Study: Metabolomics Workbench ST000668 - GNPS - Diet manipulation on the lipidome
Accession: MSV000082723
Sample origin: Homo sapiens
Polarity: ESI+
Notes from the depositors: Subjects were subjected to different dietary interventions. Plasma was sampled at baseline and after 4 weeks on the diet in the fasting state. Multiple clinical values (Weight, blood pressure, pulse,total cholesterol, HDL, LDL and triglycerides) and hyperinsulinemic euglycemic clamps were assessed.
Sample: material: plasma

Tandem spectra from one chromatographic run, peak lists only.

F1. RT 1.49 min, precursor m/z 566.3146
strong (>30%): 521.3416 566.3201 507.2466
medium (5-30%): 503.3293 503.4075 184.0727
weak (<5%): 521.4206 538.4313 467.3876

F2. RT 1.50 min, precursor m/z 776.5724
strong (>30%): 688.5187 776.5704
medium (5-30%): 503.3045 591.3567
weak (<5%): 133.0857 566.3208 177.1115 521.3424 507.2466

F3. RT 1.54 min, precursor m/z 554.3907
strong (>30%): 520.3387 496.3389 184.0729
medium (5-30%): 502.3286
weak (<5%): 554.3903 519.4044

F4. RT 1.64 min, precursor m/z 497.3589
strong (>30%): 184.0731 479.3318 185.0759
medium (5-30%): 104.1077 468.3879 283.1745 105.1109 124.9995
weak (<5%): 314.2766 495.7552 400.3399 451.3621 86.0973

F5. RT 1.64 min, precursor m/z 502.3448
strong (>30%): 497.3416 184.0730
medium (5-30%): 479.3307 185.0761 502.3457 124.9995
weak (<5%): 314.2759

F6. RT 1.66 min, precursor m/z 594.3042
strong (>30%): 594.3062 546.3544 561.3959 577.3690 568.3361
medium (5-30%): 184.0725 534.2918 509.2631 518.3185 577.4796 459.2469 528.3432 104.1067
weak (<5%): 478.2610 475.2169 559.6100 577.3046 559.4685 496.3365

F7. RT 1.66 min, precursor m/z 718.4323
strong (>30%): 594.3048 546.3526 577.3689 561.3954
medium (5-30%): 594.3710 568.3328 184.0714 718.4262 534.2906 509.2625 478.2602 518.3188 475.2118 577.4771 528.3434 459.2482 449.1976
weak (<5%): 437.1963 534.3448 216.9792 518.3527 538.3301

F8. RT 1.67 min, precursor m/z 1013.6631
strong (>30%): 1013.6502 991.6685
medium (5-30%): 496.3380 518.3200

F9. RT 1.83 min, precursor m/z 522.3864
strong (>30%): 184.0726 504.3438
medium (5-30%): 104.1076 339.2885 520.6862 124.9995
weak (<5%): 429.3180 86.0976 258.1094 445.2691

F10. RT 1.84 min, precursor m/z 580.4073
strong (>30%): 522.3541 184.0729
medium (5-30%): 504.3436 580.4036
weak (<5%): 339.2882

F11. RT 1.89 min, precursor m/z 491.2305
strong (>30%): 480.3397 339.2889 480.3074 435.1671
medium (5-30%): 325.2101 462.2961 229.0028 183.0423 184.0728 165.0316 308.2925
weak (<5%): 491.2331 240.1026 181.0242 379.1023 419.2535 211.1275 117.0099 435.2812 478.7943 325.3033

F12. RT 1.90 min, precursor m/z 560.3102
strong (>30%): 544.3358 485.2619
medium (5-30%): 560.3090 339.2886
weak (<5%): 532.3371 524.3572 501.2308 146.9814 510.3537
